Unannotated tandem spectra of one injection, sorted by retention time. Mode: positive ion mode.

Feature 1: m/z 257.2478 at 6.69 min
242.2217 48
209.2227 100
187.1730 74
173.1524 19
166.9753 79

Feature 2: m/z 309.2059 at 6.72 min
293.1966 53
291.3067 27
289.2191 56
274.9783 52
209.0665 55
148.1268 53
94.0758 100

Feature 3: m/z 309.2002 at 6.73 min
309.2002 100
307.1977 8
291.2645 13
287.9102 15
267.9636 8
259.8365 10
219.1320 16
109.0961 10

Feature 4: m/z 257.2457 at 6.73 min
257.2456 100
235.1751 10
235.1476 5
199.1086 6
198.8661 12
153.1173 12

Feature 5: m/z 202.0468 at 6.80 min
202.0467 100
182.9602 11
179.0770 7
177.9495 7
158.1496 12

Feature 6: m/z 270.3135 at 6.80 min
270.3105 100
254.2365 4
242.0953 7
229.2150 10
215.1928 7
137.0935 9

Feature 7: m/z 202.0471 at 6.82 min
202.0467 100
182.0527 14
178.9789 13
174.0499 7
143.9948 6
115.9716 7

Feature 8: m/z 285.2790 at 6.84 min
277.0298 79
267.1953 47
245.0650 60
237.8624 68
225.1219 60
223.1640 38
203.1774 93
191.1740 85
187.1428 65
166.1530 100
115.0748 21
109.0989 49

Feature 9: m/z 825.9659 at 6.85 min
825.9644 100
782.8223 5
778.5493 3
693.9676 7
581.8992 11
469.9109 18
437.3021 15
404.2003 17
364.7761 13
337.8954 29
325.1682 6
307.1237 11
297.9303 23
275.9004 18
256.9211 11
245.9020 22

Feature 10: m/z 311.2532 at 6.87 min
309.3252 100
309.1310 58
275.2383 63
268.9842 70
255.1075 19
254.9245 53
251.2363 39
244.1116 66
229.9940 42
195.0965 44

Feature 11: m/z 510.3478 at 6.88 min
508.5625 26
508.4134 13
508.1796 25
507.3237 17
475.0320 29
451.8899 21
327.2033 6
313.2459 11
312.2973 22
311.9772 6
311.2907 100
294.9323 13
281.9615 9
270.3164 19
197.1165 19
130.9255 25
99.9777 15

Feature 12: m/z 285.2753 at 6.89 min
285.2735 100
267.2665 18
266.2559 16
230.8633 17
214.0671 25
187.1625 13
109.0990 27
96.0912 31

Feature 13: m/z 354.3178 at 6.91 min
354.3211 100
349.3252 10
349.2956 8
337.2959 9
335.2871 9
332.3009 34
331.3006 61
315.2897 9
313.2898 18
293.2607 14
293.2078 8
287.1227 12
270.0441 11
231.1409 7
185.1558 13
180.0572 9
148.9556 9
147.0826 15
117.0690 11
113.0807 10
95.0158 13
77.0120 17

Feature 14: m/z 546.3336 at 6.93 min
544.3593 5
489.3103 8
488.2985 42
487.2951 100
468.9072 5
432.2430 7
431.2343 50
393.2061 5
376.1714 15
375.1656 50
375.1140 5
339.1169 5
320.1064 7
319.0960 18
305.1346 9
265.0328 5
264.0457 9
263.0515 17
198.1203 5
159.0253 8
135.0745 6
119.0834 13

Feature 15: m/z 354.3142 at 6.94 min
349.8356 21
333.3024 20
332.8483 9
332.3044 20
331.6878 11
331.2986 100
314.3120 18
313.2931 37
295.2612 16
231.1499 27
208.8162 20
199.0582 20
161.0894 18
147.0808 24
124.0870 27
99.0653 48

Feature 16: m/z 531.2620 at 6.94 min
531.2627 100
529.4940 4
529.2929 3
489.3034 4
488.2911 5
487.3036 11
471.3510 4
469.3516 3
446.9865 3
377.1662 5
376.1279 6
375.1740 9
375.1321 4
319.1277 3
319.1020 4
319.0620 5
311.2936 17
294.8420 3
265.0939 3
264.0481 10
262.9856 7

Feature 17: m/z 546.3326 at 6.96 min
544.4294 13
509.2841 7
509.2440 10
488.3045 47
487.3036 100
487.1738 8
432.2353 11
431.2331 29
395.0945 15
393.0630 12
383.2054 11
377.1634 9
376.1665 9
375.1729 61
320.1327 12
319.1073 61
309.2285 8
264.0500 20
263.0493 37
263.0095 11
245.0347 11
227.0558 11

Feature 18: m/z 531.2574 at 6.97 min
531.2571 100
516.0023 7
488.2756 8
487.3017 11
481.2687 3
475.2690 9
472.3298 4
469.2794 5
431.2347 11
375.1851 23
325.0848 8
319.1123 11
264.0562 6
237.2107 9
201.1109 10

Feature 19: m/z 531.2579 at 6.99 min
531.2609 100
525.0027 8
495.0409 12
458.2004 5
454.3095 10
430.9973 6
395.2592 9
375.1734 12
365.9876 9
329.0791 15
319.1116 17
249.1745 10
201.1222 4

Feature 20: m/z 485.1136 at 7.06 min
483.5483 100
448.2278 52
441.2908 97
432.2378 54
431.2196 55
375.1679 99
373.0979 82
345.1753 60
333.2408 54
320.1299 57
319.1114 51
302.0631 46
300.0830 76
299.8479 52
285.0207 88
283.2634 78
263.0407 42
237.1703 48
229.0614 60
224.0779 88
220.8855 48
161.0167 97

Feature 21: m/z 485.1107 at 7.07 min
485.1081 100
479.5789 4
375.1720 21
319.0936 6
269.1355 4
264.0560 10
263.0517 10
225.0512 14
224.0546 13
115.9603 12
101.0945 16

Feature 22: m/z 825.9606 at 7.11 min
825.9640 100
823.5137 19
784.9445 10
763.0186 14
744.9976 11
693.9611 12
610.1823 10
583.9511 12
561.9140 24
525.1250 10
509.1625 11
505.2599 12
496.0282 11
494.6873 10
470.9212 11
469.9128 19
399.9924 13
355.9110 13
345.1574 14
339.8992 11
307.1536 12
265.8945 15

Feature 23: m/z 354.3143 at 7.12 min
354.3152 88
337.2787 9
333.3080 19
332.3111 26
331.3000 100
319.9400 5
313.2938 8
312.9363 18
253.2720 18
230.1332 17
217.0841 19
181.0772 18
161.1084 16
127.0708 22
117.0747 19
99.0619 16

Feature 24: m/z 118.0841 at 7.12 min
118.0835 100

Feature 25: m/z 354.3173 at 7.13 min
354.3199 57
349.2985 7
338.3407 15
333.4030 8
333.3015 7
333.2000 9
332.3047 30
331.3000 100
315.2854 11
313.2855 16
312.7590 10
296.2926 9
295.1569 8
233.1014 12
147.0860 14
145.1077 8
131.0887 17
125.1391 9
121.0609 9
113.0757 14
86.1065 10
80.9477 10

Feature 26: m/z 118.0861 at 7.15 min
118.1259 14
118.0866 100
117.9590 10

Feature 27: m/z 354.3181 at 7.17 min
354.3201 44
338.3489 4
333.2737 6
332.3017 28
331.2998 100
331.2017 4
330.9169 4
313.2838 10
310.3029 5
301.0536 3
295.1459 7
293.2845 4
257.0368 4
230.1323 5
223.0523 6
205.1948 6
147.0838 18
135.1226 9
125.1251 4
113.0752 5
99.0630 11
95.0163 9

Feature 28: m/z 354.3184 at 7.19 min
354.3156 80
352.2812 6
345.3285 6
338.7752 4
338.3458 5
333.2861 6
332.3023 26
332.2583 7
331.3007 100
331.2304 11
314.9854 6
313.2982 11
313.2721 13
262.2355 7
222.0513 7
195.1926 11
177.1057 4
169.0180 4
147.0836 8
140.1436 10
131.0864 7
129.0805 9

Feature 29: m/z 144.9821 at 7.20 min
144.9805 100
131.9649 49
121.9638 48
103.9571 11
85.0396 14

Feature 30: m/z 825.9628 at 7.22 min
825.9677 87
823.5220 17
822.0184 12
782.7305 10
718.0450 11
693.9381 18
693.8924 11
581.9379 10
498.2852 34
497.3515 10
497.2757 100
496.2102 9
469.9169 9
397.1372 13
360.8755 10
357.9193 11
353.2635 16
353.2231 10
337.9043 11
334.8947 8
243.9419 11
229.9235 15

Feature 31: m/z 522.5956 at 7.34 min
522.5930 100
519.2549 3
477.1707 5
403.1304 7
397.0179 3
370.2941 3
364.9630 4
360.7153 4
321.1502 5
298.3467 5
284.0219 5
253.1497 6
247.2338 3
238.1046 7
167.0466 7

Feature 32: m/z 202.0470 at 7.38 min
180.0134 100
178.9800 69
177.9724 55
169.9490 38
161.9287 53
87.0269 88

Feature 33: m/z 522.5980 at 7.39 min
522.5969 100
519.4034 4
519.2996 5
438.3239 8
391.2012 7
298.3521 4
271.1416 6
270.3117 6
268.3135 7
268.2862 12
244.1019 9
231.1737 11
219.1312 2

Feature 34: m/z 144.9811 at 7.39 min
131.9428 6
121.9671 100

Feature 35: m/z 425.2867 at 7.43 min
425.2858 100
380.1398 8
203.9434 17
149.0974 9
135.1132 17

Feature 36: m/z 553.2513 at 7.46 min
553.2519 100
551.6288 91
551.5571 19
551.4901 62
550.6339 94
550.4896 18
429.0989 15
419.1914 16
367.1470 14
355.1985 21
337.8220 14
315.0019 16
298.3427 18
297.0390 16
286.1985 27
277.0924 20
248.0205 21
207.1025 12
206.8956 24
183.2100 18
133.0668 17
97.0948 14

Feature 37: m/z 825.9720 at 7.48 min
825.9646 100
824.3835 8
822.8464 6
767.4911 7
764.9800 5
761.1040 8
711.9865 6
701.4518 9
694.9399 7
659.2091 7
581.9160 7
580.9537 5
525.4006 8
523.8782 8
523.4571 9
468.7673 8
449.9158 5
318.9073 15
236.9615 9
227.9259 8
208.0206 7
139.0378 8

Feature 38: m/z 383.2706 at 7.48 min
383.2734 100
381.3328 8
381.2977 4
381.2426 7
329.3120 16
326.2993 15
270.3118 10
237.2246 16
155.0417 15
79.0512 26

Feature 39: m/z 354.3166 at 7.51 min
354.3217 38
349.3060 9
334.8653 10
333.2983 11
332.3013 23
332.0466 6
331.2996 100
329.2828 5
314.2762 8
313.2954 11
283.1983 7
271.2407 5
197.1665 5
154.1055 7
147.0733 5
131.0878 7
123.0799 5
114.0822 10
109.1027 6
99.0650 8
95.0138 5
89.0391 5

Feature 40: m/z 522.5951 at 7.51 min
522.5960 100
501.2818 2
483.1640 7
471.3858 5
464.5287 9
431.2824 8
405.2387 8
366.9702 5
298.3464 5
270.3081 9
244.8680 6
235.1019 10

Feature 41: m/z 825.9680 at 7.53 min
825.9689 100
822.0248 12
790.0161 14
711.3608 16
693.9366 17
627.8901 12
584.9097 14
583.8617 9
581.9309 11
563.8457 19
539.0920 9
523.2360 10
505.1842 10
499.1581 12
475.2415 13
360.9235 9
345.1789 12
311.1508 9
256.0346 15
243.8960 14
228.9060 11
189.0750 12

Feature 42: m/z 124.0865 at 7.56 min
124.0870 100
124.0368 27
123.9619 7
123.0905 5

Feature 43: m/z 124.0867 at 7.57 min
124.0862 100
115.9608 3

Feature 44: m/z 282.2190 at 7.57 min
280.1901 49
263.1373 32
243.1486 49
242.2477 85
225.2038 53
213.1098 100
198.8558 44
181.1922 46
171.1376 43
163.1488 42
157.0851 86
143.1088 91
91.0546 68

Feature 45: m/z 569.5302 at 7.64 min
569.5330 100
567.5727 8
567.5033 12
566.5077 9
566.4673 12
555.4467 9
551.5306 11
531.2802 11
369.3554 10
368.3525 8
339.1302 10
331.3048 8
329.1719 12
328.8935 9
313.2958 14
311.2592 8
310.3167 13
295.2731 12
295.1088 14
234.1593 11
194.1159 8
107.0526 14

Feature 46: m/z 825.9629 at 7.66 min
822.0007 28
769.4440 82
767.4646 67
694.5914 16
693.9460 95
666.9043 59
651.6409 49
536.6618 49
525.2593 33
494.2771 49
377.1854 24
374.8962 45
373.8489 45
325.1987 66
312.8871 68
253.0173 51
238.9472 61
236.9543 62
198.9740 53
169.1018 70
152.0709 100
83.0479 16

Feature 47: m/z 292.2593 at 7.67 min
292.2599 100
153.1223 10

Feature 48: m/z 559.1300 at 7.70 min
559.1267 100
557.3347 5
520.5848 5
506.5629 8
471.3559 8
379.2928 9
374.0740 3
373.1019 15
373.0760 6
371.1024 24
303.0679 7
301.0643 7
298.8801 5
286.0025 14
283.0631 12
266.9985 10
231.7760 6
225.0338 11
223.0700 9

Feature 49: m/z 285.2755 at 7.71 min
285.2781 100
270.2713 6
251.1709 12
243.1277 13
228.1105 12
216.9187 16
191.1240 23
167.9241 18
103.0721 18
89.0572 26

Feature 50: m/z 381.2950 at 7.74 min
381.2910 100
379.1759 16
338.3391 13
308.1566 5
293.7993 12
285.1975 13
180.0951 19

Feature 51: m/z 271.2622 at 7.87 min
271.2595 100
254.2477 15
229.2233 14
226.9051 14
213.1500 27
211.0280 18
208.0030 26
195.1737 7
128.0483 19
125.0946 24
117.0873 14
95.0813 20

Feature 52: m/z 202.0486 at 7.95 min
202.0479 100
179.9735 11
177.9520 9
174.1878 8
164.9252 10
131.9582 18

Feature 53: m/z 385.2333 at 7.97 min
385.2349 100
383.2828 12
383.1801 6
383.0459 7
367.3341 5
363.2277 9
358.1678 8
341.1766 5
339.3436 7
338.3472 14
338.3089 11
327.2018 8
323.7859 7
311.1482 7
309.2018 11
305.2690 9
269.1654 6
241.2209 12
220.8994 10
115.0948 7
107.0861 9

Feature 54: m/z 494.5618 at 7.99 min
494.5593 100
491.9818 4
468.8470 6
402.1703 6
333.8383 12
262.0286 17
167.0665 11
90.9771 10

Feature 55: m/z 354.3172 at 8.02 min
354.3152 100
337.3492 4
334.6978 5
333.3351 4
333.3031 15
332.3061 28
332.2603 5
331.2970 99
331.2367 7
314.2975 5
313.2942 25
313.2297 4
297.0251 5
296.2888 5
295.2796 4
230.1415 7
195.0612 5
163.0772 4
129.0688 4
107.0580 6
99.0642 4
95.0199 6

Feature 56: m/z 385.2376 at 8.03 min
385.2331 100
383.3515 14
383.2778 14
383.2284 26
379.6843 6
97.0279 26

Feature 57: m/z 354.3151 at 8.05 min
354.3141 73
350.3112 8
349.3043 6
332.3016 17
332.2102 5
331.3025 100
314.2702 6
313.3153 11
313.2874 23
295.2733 9
279.2292 6
257.9469 5
251.2673 5
243.1975 6
230.1353 5
223.0866 5
149.0784 7
147.0837 6
131.0884 23
101.0463 6
95.0050 10
83.0744 9

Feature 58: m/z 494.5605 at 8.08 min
494.5667 100
491.2935 7
454.9817 9
452.2003 3
451.0321 7
433.4051 5
391.2128 6
342.8703 10
329.2245 7
320.2570 9
298.3401 8
295.9457 3
270.3160 15
270.2790 11
252.8755 5
190.9931 10
97.9565 17

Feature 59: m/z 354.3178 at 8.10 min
354.3167 94
350.3109 5
349.2961 8
339.2138 6
332.3064 16
331.3022 100
317.1317 6
314.2948 14
313.2871 22
295.1725 6
293.1377 7
249.2607 6
245.2206 5
230.1338 10
144.0789 7
117.0646 7
114.0717 7
113.0786 8
99.0603 22
97.0467 10
95.0174 10
95.0014 6

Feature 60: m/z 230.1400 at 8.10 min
230.1378 100
188.9748 4
184.8886 16
184.1810 22

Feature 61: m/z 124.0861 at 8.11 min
124.0863 100
116.9678 1

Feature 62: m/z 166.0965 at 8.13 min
166.0971 100
165.9791 21
165.1252 15
165.0982 24
164.9952 12

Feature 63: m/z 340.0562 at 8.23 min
340.0570 100
338.3448 12
297.1210 10
225.0306 10
209.0487 11
208.0210 12
197.0455 9
185.1706 14
172.1133 11
171.1150 10
170.9922 9
163.1495 14
83.0855 16

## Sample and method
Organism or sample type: Staphylococcus aureus
Instrument: maXis
Run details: clinical group: atopic dermatitis; material: bacterial isolate extract; extract: ethyl acetate/methanol 50/50, SPE Oasis HLB
Data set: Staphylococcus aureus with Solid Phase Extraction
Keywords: metabolomics, LC-MS
Accession: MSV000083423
